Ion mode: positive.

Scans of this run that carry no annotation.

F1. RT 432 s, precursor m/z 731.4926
177.1085 1.1 | 307.2671 0.8 | 309.2733 1.7 | 310.2762 0.5 | 449.2376 1.2 | 727.5361 0.7 | 727.9494 0.5 | 728.4439 2.7 | 728.8909 0.5 | 728.9485 2.7 | 729.4658 2.5 | 729.9665 1.4 | 731.4926 100.0

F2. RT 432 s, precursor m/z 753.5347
87.0447 5.9 | 89.0585 16.2 | 101.0558 6.0 | 133.0878 7.5 | 147.1161 3.4 | 161.1313 3.7 | 163.1158 3.4 | 177.1142 6.0 | 195.1210 3.7 | 213.1496 4.0 | 215.1266 6.5 | 219.1211 3.3 | 221.1493 3.9 | 234.1488 3.8 | 263.2024 3.9 | 283.2571 5.8 | 307.2670 6.0 | 309.2787 100.0 | 310.2799 18.1 | 372.3484 3.9 | 441.3151 3.8 | 515.4067 4.1 | 517.3110 3.4 | 531.3386 3.2 | 559.4199 3.7 | 733.4902 3.4 | 736.4868 4.1 | 749.4699 3.8 | 749.9533 11.6 | 750.4578 27.0 | 750.5457 3.7 | 750.9651 17.0 | 751.4645 15.4 | 751.5175 40.6 | 751.9455 4.8 | 753.5314 35.0

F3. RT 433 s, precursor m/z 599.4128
87.0439 1.8 | 89.0569 2.8 | 105.0691 1.2 | 109.1053 2.2 | 117.0926 1.6 | 119.0851 1.2 | 123.1144 1.7 | 133.0896 1.6 | 159.1235 1.2 | 167.1208 1.3 | 173.1122 1.2 | 177.1113 3.8 | 265.1650 2.2 | 283.2687 2.2 | 297.2808 2.0 | 307.2641 3.4 | 309.2811 4.9 | 310.2778 2.8 | 321.2365 1.4 | 339.3097 1.4 | 353.3267 1.3 | 441.2501 1.2 | 479.3461 1.2 | 531.3382 1.3 | 596.3307 1.6 | 596.3849 1.9 | 596.4326 1.3 | 596.4770 1.5 | 596.8714 2.5 | 597.0316 1.1 | 597.3705 29.3 | 597.8719 14.9 | 599.4130 100.0

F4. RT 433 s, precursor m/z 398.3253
88.0746 3.6 | 106.0850 20.8 | 116.0712 100.0 | 117.0546 2.3 | 121.1100 2.8 | 123.1253 2.6 | 134.0802 26.6 | 135.1185 2.2 | 139.0518 2.3 | 160.1203 4.3 | 161.0635 2.2 | 163.0297 2.5 | 177.1578 3.0 | 185.1324 2.2 | 189.0776 2.2 | 211.0909 3.5 | 337.3073 3.0 | 338.3212 2.3 | 395.3771 2.6 | 396.2450 3.7 | 396.3812 2.4

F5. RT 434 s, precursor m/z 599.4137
81.0716 1.9 | 82.0729 1.9 | 87.0530 2.0 | 106.0724 1.9 | 107.0702 2.4 | 120.0928 1.9 | 121.0671 1.9 | 191.1309 2.2 | 199.1279 2.6 | 211.0401 2.0 | 214.0859 2.2 | 216.9431 1.8 | 221.1472 2.3 | 253.1302 1.7 | 278.1442 1.7 | 283.2623 3.0 | 305.1754 1.7 | 308.7159 1.9 | 309.2795 10.3 | 310.2796 7.9 | 361.2355 1.8 | 411.3210 2.4 | 438.2653 2.6 | 464.2263 1.9 | 476.1697 1.9 | 564.4777 2.1 | 580.3201 2.1 | 587.3495 1.8 | 592.6383 2.2 | 596.3797 5.5 | 596.8698 4.0 | 597.2291 1.9 | 597.3740 20.2 | 597.4619 3.9 | 597.8733 8.8 | 599.4113 100.0

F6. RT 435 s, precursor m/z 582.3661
81.0718 8.1 | 89.0579 4.8 | 97.0668 5.0 | 133.1026 6.1 | 135.0779 4.5 | 166.0918 6.7 | 219.1333 4.4 | 221.1341 4.8 | 227.1270 4.5 | 239.1522 5.9 | 267.1422 5.9 | 283.1632 7.8 | 283.2586 6.5 | 284.2601 7.6 | 297.2758 7.8 | 309.2782 47.7 | 310.2970 7.7 | 325.2742 6.1 | 345.2151 4.4 | 371.2067 4.7 | 399.3670 4.5 | 415.2536 4.4 | 437.2433 5.0 | 459.2924 4.8 | 539.3058 6.1 | 549.5262 4.5 | 552.6548 4.7 | 567.6662 5.1 | 571.3763 7.8 | 579.3596 14.7 | 579.4207 4.5 | 579.8575 8.5 | 580.3843 9.8 | 580.4229 5.2 | 580.8558 5.0 | 582.3637 100.0

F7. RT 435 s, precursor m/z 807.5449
89.0589 1.4 | 99.0819 1.2 | 133.0837 1.6 | 170.1122 0.6 | 184.0737 6.6 | 185.0804 1.0 | 199.1350 1.0 | 215.1313 0.8 | 283.1489 0.7 | 283.2623 3.1 | 284.2652 1.1 | 285.2710 0.6 | 308.2732 0.7 | 309.2778 4.5 | 310.2835 1.2 | 319.2242 0.7 | 321.2413 1.0 | 337.2449 0.9 | 339.2649 0.7 | 551.3508 0.8 | 606.4147 0.7 | 753.5717 0.6 | 786.5825 0.7 | 787.5777 0.6 | 803.4951 1.3 | 803.5315 2.2 | 803.5710 1.9 | 803.9910 1.6 | 804.4196 0.9 | 804.4959 4.5 | 804.5922 1.2 | 804.9408 0.8 | 805.0002 2.5 | 805.5116 5.0 | 806.0051 1.5 | 807.5440 100.0

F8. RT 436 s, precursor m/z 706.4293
89.0582 8.2 | 109.0984 9.0 | 111.0831 9.7 | 133.0854 7.3 | 199.1292 20.3 | 201.1167 13.6 | 221.1345 7.5 | 235.1350 8.0 | 242.0779 6.5 | 253.1475 7.8 | 283.2635 19.0 | 291.1374 8.2 | 307.2619 23.1 | 308.2697 8.2 | 309.2762 100.0 | 310.2830 24.4 | 319.2119 7.6 | 345.1940 8.2 | 481.2721 6.9 | 549.3800 7.5 | 551.3428 6.5 | 559.7829 7.3 | 565.3572 6.5 | 686.4598 8.8 | 703.1061 7.8 | 703.4509 32.6 | 703.9256 11.0 | 704.3519 8.6 | 704.4374 48.5 | 704.9274 34.3 | 706.4322 79.7

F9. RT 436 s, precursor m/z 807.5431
133.0853 1.4 | 177.1093 0.7 | 184.0715 3.6 | 279.2346 0.6 | 283.2643 1.7 | 284.2708 1.1 | 307.2657 1.5 | 309.2784 1.8 | 310.2861 1.0 | 321.2326 0.5 | 551.3044 0.7 | 801.0346 0.5 | 803.4567 1.1 | 803.5185 1.6 | 803.5871 1.5 | 803.9963 1.1 | 804.5071 3.1 | 804.5933 1.0 | 804.9949 2.6 | 805.5146 3.9 | 805.5593 3.7 | 805.9892 2.5 | 807.5448 100.0

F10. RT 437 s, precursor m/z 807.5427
89.0569 0.8 | 133.0846 2.9 | 184.0733 9.3 | 215.1288 2.2 | 241.1447 0.9 | 283.2622 1.5 | 284.2679 2.5 | 307.2590 1.8 | 309.2788 3.1 | 310.2778 1.0 | 339.2467 1.1 | 367.2527 1.1 | 368.2730 0.8 | 435.3003 1.0 | 551.2767 1.2 | 551.3108 1.8 | 581.3129 1.0 | 746.4564 1.0 | 758.9934 0.9 | 774.4556 1.2 | 774.9445 1.1 | 775.4880 1.0 | 788.5411 0.8 | 794.4894 1.0 | 795.5119 0.9 | 801.5048 0.9 | 803.5144 3.6 | 803.5762 1.6 | 803.9548 1.5 | 803.9999 2.4 | 804.4854 5.0 | 804.5431 3.4 | 804.9999 5.4 | 805.5261 9.4 | 806.0034 5.0 | 807.5443 100.0

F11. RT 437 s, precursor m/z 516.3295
89.0616 12.9 | 133.0847 9.8 | 136.1148 2.4 | 151.0730 2.4 | 155.1026 3.1 | 177.1115 6.8 | 199.1261 5.3 | 210.1140 4.3 | 214.1109 2.5 | 221.1372 2.6 | 227.0963 2.6 | 258.1706 7.3 | 262.1225 2.5 | 276.1932 3.0 | 283.2641 5.4 | 289.0191 2.2 | 309.2492 3.3 | 309.2800 30.1 | 310.2820 10.2 | 311.2806 2.6 | 341.2794 2.5 | 342.2402 2.3 | 373.2154 2.4 | 406.2148 2.3 | 437.3653 2.5 | 458.3635 2.5 | 475.3049 2.3 | 497.3420 7.6 | 501.3743 2.9 | 513.3671 4.0 | 513.8041 2.5 | 513.8474 3.2 | 514.3426 3.6 | 516.3282 100.0

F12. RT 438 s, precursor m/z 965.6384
133.0840 1.1 | 215.1315 0.8 | 283.2596 0.7 | 303.2084 0.6 | 307.2669 1.1 | 309.2788 3.9 | 310.2830 2.9 | 311.2845 0.8 | 455.3618 0.7 | 501.3405 0.6 | 631.4200 0.6 | 683.4031 1.0 | 684.3896 1.1 | 805.4734 0.8 | 906.5466 0.5 | 948.5837 0.5 | 961.6096 2.3 | 961.6819 1.9 | 962.5494 0.8 | 962.6088 2.1 | 962.6880 2.0 | 962.8528 0.5 | 963.1228 0.8 | 963.6078 1.7 | 963.6686 0.9 | 963.7436 0.6 | 964.0957 0.8 | 965.6388 100.0

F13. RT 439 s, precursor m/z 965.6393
89.0597 0.7 | 309.2784 2.3 | 310.2816 1.8 | 683.3912 1.2 | 684.3920 0.8 | 769.4169 0.5 | 961.6107 1.1 | 961.6956 2.4 | 962.6250 0.7 | 962.6982 1.3 | 963.5389 0.7 | 963.6143 1.8 | 963.6964 0.8 | 965.6392 100.0

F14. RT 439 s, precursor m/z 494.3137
80.0619 3.0 | 89.0590 4.5 | 97.0961 2.3 | 107.0719 2.5 | 124.9972 2.4 | 133.0880 8.6 | 146.0933 2.6 | 155.1102 2.6 | 161.0653 2.3 | 163.1150 2.9 | 177.1133 7.1 | 188.1041 2.4 | 191.1349 2.4 | 203.1817 2.4 | 239.1468 2.0 | 240.1576 2.7 | 255.0486 2.5 | 265.2710 2.1 | 283.2629 5.9 | 284.2678 3.3 | 309.2788 16.5 | 310.1056 2.3 | 310.2845 4.6 | 337.1978 2.5 | 353.1831 2.3 | 361.6989 2.5 | 413.2900 2.1 | 457.3591 2.6 | 475.3528 2.0 | 479.2564 3.1 | 484.3170 2.4 | 491.2220 2.8 | 491.3033 5.5 | 491.7963 4.3 | 492.2973 2.2 | 494.3166 100.0

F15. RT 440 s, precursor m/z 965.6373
133.0835 1.3 | 283.2653 1.1 | 307.2648 1.0 | 309.2761 2.8 | 310.2773 0.8 | 311.2912 0.6 | 403.2043 0.6 | 469.3029 0.5 | 503.3813 0.5 | 683.3847 0.9 | 684.3945 0.9 | 755.3972 0.6 | 961.6091 2.4 | 961.6920 3.5 | 962.5747 0.8 | 962.6901 1.7 | 963.6164 1.8 | 965.6387 100.0

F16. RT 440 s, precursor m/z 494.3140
85.1029 2.5 | 90.9747 2.3 | 91.0571 2.2 | 95.0844 3.7 | 107.0826 2.9 | 111.1228 2.5 | 120.0763 2.8 | 121.0986 1.9 | 123.0607 2.5 | 125.1224 2.6 | 133.0871 12.2 | 151.1506 2.5 | 155.0775 3.3 | 177.1125 6.0 | 189.0427 2.2 | 191.1802 2.6 | 212.1441 2.5 | 245.9766 2.2 | 259.1247 2.6 | 271.1685 2.5 | 279.0262 2.6 | 283.2671 23.9 | 309.2779 14.5 | 310.2822 2.3 | 351.2028 2.2 | 357.2465 2.6 | 371.2317 2.3 | 404.3248 2.2 | 435.3124 2.4 | 443.4349 2.1 | 458.3972 3.1 | 467.8299 2.3 | 479.3343 2.0 | 479.4580 2.8 | 491.3119 3.0 | 494.3150 100.0

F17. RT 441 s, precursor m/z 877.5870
309.2795 2.6 | 310.2833 1.8 | 595.3309 1.3 | 873.5575 0.9 | 873.6342 1.4 | 874.5424 0.6 | 874.6438 1.1 | 875.5588 1.3 | 876.0601 0.8 | 877.5851 100.0

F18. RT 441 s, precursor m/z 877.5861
133.0866 0.6 | 283.2651 0.6 | 309.2826 1.4 | 310.2812 1.5 | 595.3280 1.7 | 873.6296 1.1 | 874.5645 0.8 | 874.6408 0.7 | 875.5668 1.3 | 877.5862 100.0

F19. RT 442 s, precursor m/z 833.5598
89.0606 0.7 | 215.1268 0.8 | 309.2783 3.8 | 310.2821 1.8 | 551.3058 0.8 | 829.6032 1.1 | 830.6095 0.9 | 831.4729 0.6 | 831.5433 0.9 | 831.6053 0.5 | 833.5585 100.0

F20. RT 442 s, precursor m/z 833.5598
309.2812 1.4 | 310.2831 1.5 | 551.3020 1.5 | 552.3056 0.5 | 829.6102 0.9 | 830.6104 0.7 | 831.5333 0.7 | 833.5596 100.0

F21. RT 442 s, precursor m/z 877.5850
133.0844 0.8 | 283.2620 0.7 | 309.2766 2.0 | 310.2825 0.8 | 595.3249 1.5 | 873.5403 0.6 | 873.5939 0.7 | 873.6379 0.8 | 874.5560 0.7 | 874.6371 1.3 | 875.5547 1.7 | 875.6335 0.6 | 877.5854 100.0

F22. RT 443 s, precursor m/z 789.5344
309.2793 2.5 | 310.2819 1.5 | 507.2791 1.0 | 785.5811 1.2 | 786.4926 0.5 | 786.5896 0.7 | 787.5078 1.2 | 789.5339 100.0

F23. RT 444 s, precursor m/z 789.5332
309.2779 1.7 | 310.2812 1.1 | 507.2732 0.8 | 785.5814 1.5 | 786.5873 0.7 | 787.5146 1.1 | 789.5339 100.0

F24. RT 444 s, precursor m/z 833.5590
184.0718 0.5 | 309.2781 1.7 | 310.2836 0.8 | 551.3005 1.1 | 829.5608 0.8 | 829.6096 1.6 | 830.5386 1.0 | 830.6268 0.8 | 831.5438 1.5 | 833.5600 100.0

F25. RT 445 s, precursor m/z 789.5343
133.0824 0.5 | 309.2797 2.1 | 310.2828 1.4 | 507.2785 1.1 | 785.5788 1.6 | 786.4886 0.5 | 787.5028 0.9 | 789.5329 100.0

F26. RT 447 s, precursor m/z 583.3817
89.0604 1.1 | 133.0868 1.0 | 215.1248 0.8 | 260.1360 0.6 | 261.1341 0.8 | 275.1092 1.8 | 283.1546 0.6 | 283.2627 5.5 | 301.1245 0.7 | 309.2820 2.2 | 310.2834 0.6 | 311.2932 3.0 | 312.2961 0.5 | 319.1381 11.9 | 320.1335 0.8 | 393.2111 0.6 | 521.4054 0.9 | 525.3724 3.8 | 526.3738 1.3 | 567.3842 0.8 | 580.3770 0.8 | 581.3591 0.6 | 581.4260 0.7 | 581.8519 0.7 | 583.3818 100.0

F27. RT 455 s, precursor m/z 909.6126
89.0621 0.9 | 215.1254 1.0 | 283.2682 0.7 | 307.2589 0.6 | 309.2792 0.9 | 310.2816 0.7 | 311.2936 0.7 | 312.3000 1.2 | 313.3016 0.7 | 625.3418 1.1 | 905.5789 1.4 | 906.0807 0.8 | 906.5881 1.4 | 906.6508 0.8 | 907.5891 5.5 | 908.0757 1.8 | 909.6125 100.0

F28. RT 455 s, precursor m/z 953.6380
133.0883 0.9 | 147.0810 0.5 | 215.1252 0.5 | 307.2650 0.6 | 309.2744 0.7 | 311.2937 1.7 | 312.2989 1.1 | 481.3500 0.7 | 669.3500 0.9 | 949.6765 2.8 | 950.0869 0.9 | 950.6075 1.8 | 951.5692 1.6 | 951.6116 3.5 | 951.6722 1.1 | 952.0946 1.5 | 953.6384 100.0

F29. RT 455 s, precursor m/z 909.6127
89.0624 0.6 | 133.0863 0.7 | 199.1361 0.6 | 215.1280 0.6 | 307.2653 0.7 | 309.2762 2.4 | 311.2922 1.6 | 312.3035 0.6 | 437.3336 0.6 | 481.3461 0.5 | 626.3339 0.5 | 888.6573 0.6 | 905.0670 0.7 | 905.5955 2.5 | 905.6530 2.2 | 906.0648 0.6 | 906.1010 0.5 | 906.5771 1.2 | 907.0718 0.8 | 907.5823 5.9 | 908.0812 4.3 | 909.6121 100.0

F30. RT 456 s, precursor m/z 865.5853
89.0609 0.9 | 123.0798 0.7 | 133.0802 0.8 | 171.1371 0.6 | 177.1117 1.6 | 199.1282 0.6 | 215.1236 0.8 | 229.1446 0.5 | 269.1514 0.5 | 277.2134 1.2 | 307.2555 0.8 | 309.2782 5.0 | 310.2862 0.9 | 311.2927 1.6 | 312.2968 1.7 | 322.2406 0.6 | 329.2399 0.5 | 353.2131 0.7 | 399.3438 0.5 | 401.3343 0.5 | 435.3340 0.5 | 437.3172 0.9 | 503.3148 0.5 | 525.2867 0.6 | 549.3006 0.5 | 581.3276 0.7 | 845.5493 0.6 | 861.5524 2.2 | 862.0516 1.4 | 862.5255 1.1 | 862.5715 2.0 | 862.6516 1.0 | 863.0479 0.8 | 863.5549 11.2 | 864.0524 12.8 | 865.5854 100.0

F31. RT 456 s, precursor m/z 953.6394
215.1247 0.5 | 283.2576 0.5 | 309.2793 1.5 | 311.2965 2.1 | 312.3041 1.1 | 669.3625 1.2 | 949.6088 1.4 | 949.6777 1.9 | 950.5635 0.6 | 950.6054 1.4 | 950.6652 0.8 | 951.0845 0.9 | 951.6256 2.7 | 952.1304 0.8 | 953.6368 100.0

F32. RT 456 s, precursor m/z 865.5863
89.0594 0.6 | 133.0892 0.6 | 147.1173 0.5 | 215.1287 0.9 | 239.1609 0.6 | 283.2660 1.0 | 307.2670 0.8 | 309.2786 2.4 | 310.2796 0.7 | 311.2906 0.8 | 312.2965 1.8 | 327.2043 0.5 | 339.2495 0.6 | 581.3233 0.9 | 861.5704 2.1 | 861.6257 2.0 | 862.0380 0.9 | 862.5416 3.8 | 862.6347 0.5 | 863.0405 1.0 | 863.5529 18.1 | 863.8204 0.6 | 864.0530 14.6 | 865.5852 100.0

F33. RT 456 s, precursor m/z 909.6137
184.0730 0.7 | 253.1419 0.5 | 283.2524 0.6 | 307.2613 1.2 | 309.2776 1.7 | 310.2845 1.0 | 311.2894 0.5 | 312.2956 0.8 | 501.2945 0.5 | 625.3377 1.4 | 905.5880 2.1 | 906.0560 0.8 | 906.5696 0.9 | 907.0542 0.8 | 907.0986 0.5 | 907.5834 5.0 | 908.0765 3.2 | 909.6125 100.0

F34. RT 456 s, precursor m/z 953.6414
309.2761 1.9 | 310.2798 0.9 | 311.2925 0.8 | 312.2971 1.1 | 313.2768 0.5 | 669.3647 1.1 | 670.3711 0.5 | 671.4036 0.5 | 949.5096 0.6 | 949.5945 1.7 | 949.6491 1.5 | 950.0777 0.5 | 950.1204 0.6 | 950.1664 0.6 | 950.5598 1.5 | 950.6260 1.0 | 950.6733 0.9 | 950.9042 0.5 | 951.0729 1.0 | 951.6116 3.0 | 952.0686 0.8 | 952.1275 0.6 | 953.6382 100.0

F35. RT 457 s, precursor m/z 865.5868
125.0984 0.5 | 177.1255 0.8 | 199.1316 0.9 | 259.1525 0.6 | 283.2654 0.7 | 307.2632 1.2 | 309.2830 2.8 | 310.2842 0.8 | 311.2903 1.4 | 321.2386 0.7 | 437.3296 1.1 | 581.3109 1.1 | 861.1036 0.5 | 861.4842 0.7 | 861.5678 2.1 | 861.6464 0.6 | 862.0237 1.2 | 862.5422 3.2 | 862.6149 1.2 | 863.0401 1.3 | 863.5566 14.0 | 864.0512 12.6 | 865.5865 100.0

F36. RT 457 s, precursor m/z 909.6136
89.0558 0.5 | 133.0954 0.6 | 277.2154 1.0 | 283.2660 0.9 | 285.2728 0.5 | 309.2768 2.3 | 310.2823 0.6 | 311.2915 1.4 | 312.2976 1.1 | 321.2415 0.6 | 381.2693 0.6 | 437.3293 0.8 | 625.3408 1.0 | 875.5433 0.5 | 889.6217 0.5 | 905.1108 0.5 | 905.5809 2.5 | 905.6467 1.4 | 906.0798 1.3 | 906.5639 3.1 | 907.0810 0.7 | 907.5801 4.5 | 908.0767 2.2 | 909.6133 100.0

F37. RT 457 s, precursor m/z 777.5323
89.0594 2.5 | 125.0967 1.1 | 133.0845 2.5 | 177.1109 1.4 | 181.1230 1.1 | 183.1411 1.4 | 184.0761 1.2 | 199.1320 3.7 | 200.1345 1.6 | 215.1411 2.5 | 219.1134 1.6 | 225.1422 1.4 | 239.1609 1.4 | 265.2510 1.3 | 277.2124 1.6 | 283.2629 3.2 | 284.2700 1.1 | 295.2269 1.2 | 305.2465 1.4 | 309.2777 16.8 | 310.2795 2.4 | 311.2912 2.5 | 312.2978 1.1 | 321.2421 3.8 | 327.1844 1.1 | 339.2552 1.5 | 493.2618 2.5 | 596.5248 1.4 | 597.5192 1.1 | 773.4987 3.1 | 773.9901 6.0 | 774.4905 7.4 | 774.9990 5.2 | 775.4994 49.5 | 776.0021 43.5 | 777.5339 100.0

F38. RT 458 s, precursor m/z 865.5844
89.0609 0.9 | 97.0742 0.6 | 187.1314 0.6 | 197.1052 0.5 | 199.1327 0.8 | 229.1410 0.9 | 307.2573 1.2 | 309.2791 2.5 | 310.2838 1.2 | 311.2904 1.2 | 312.3017 1.2 | 321.2488 0.8 | 323.2537 0.5 | 393.2881 0.6 | 437.3294 0.9 | 581.3140 1.7 | 582.3208 0.6 | 685.4374 0.5 | 710.4685 0.5 | 807.5521 0.5 | 861.5704 5.1 | 862.0084 1.2 | 862.0583 1.1 | 862.5502 3.8 | 863.0409 2.0 | 863.5568 7.4 | 864.0542 9.2 | 865.5853 100.0

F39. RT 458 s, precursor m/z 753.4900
83.0863 3.2 | 87.0436 3.0 | 89.0587 6.9 | 101.0572 3.3 | 121.1034 4.6 | 133.0884 4.2 | 161.1255 4.6 | 177.1129 4.1 | 199.1342 19.6 | 215.1290 8.9 | 239.1645 4.0 | 265.2513 3.5 | 277.2187 3.5 | 283.2640 9.1 | 307.2607 6.8 | 309.2784 56.0 | 310.2798 13.2 | 311.2937 28.2 | 312.3000 4.0 | 321.2423 6.3 | 322.2412 5.6 | 339.2523 6.9 | 353.3030 3.1 | 441.3622 4.0 | 749.4648 3.2 | 749.5413 17.6 | 749.9610 16.2 | 750.4732 12.1 | 750.5363 17.5 | 750.9600 12.5 | 751.0120 5.9 | 751.0920 3.3 | 751.4634 13.9 | 751.5101 17.7 | 751.9739 11.5 | 753.4869 100.0

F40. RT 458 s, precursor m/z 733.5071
89.0571 1.9 | 101.0606 1.4 | 105.0711 1.7 | 133.0868 5.7 | 135.1179 2.1 | 143.0986 1.4 | 173.0944 1.4 | 177.1095 3.8 | 199.1329 11.0 | 200.1351 2.3 | 215.1260 2.0 | 219.1081 1.3 | 239.1611 1.9 | 243.1600 1.6 | 253.1357 1.5 | 271.1529 1.9 | 277.2143 1.6 | 283.2651 2.7 | 307.2639 1.9 | 309.2791 20.7 | 310.2828 10.0 | 312.2940 1.7 | 321.2419 4.3 | 339.2491 2.9 | 371.2367 1.3 | 403.2097 1.7 | 433.2438 1.7 | 706.4860 1.4 | 729.4586 2.8 | 729.7881 2.1 | 729.9620 2.5 | 730.4810 5.5 | 730.9698 9.0 | 731.4752 30.0 | 731.9730 25.0 | 733.5085 100.0
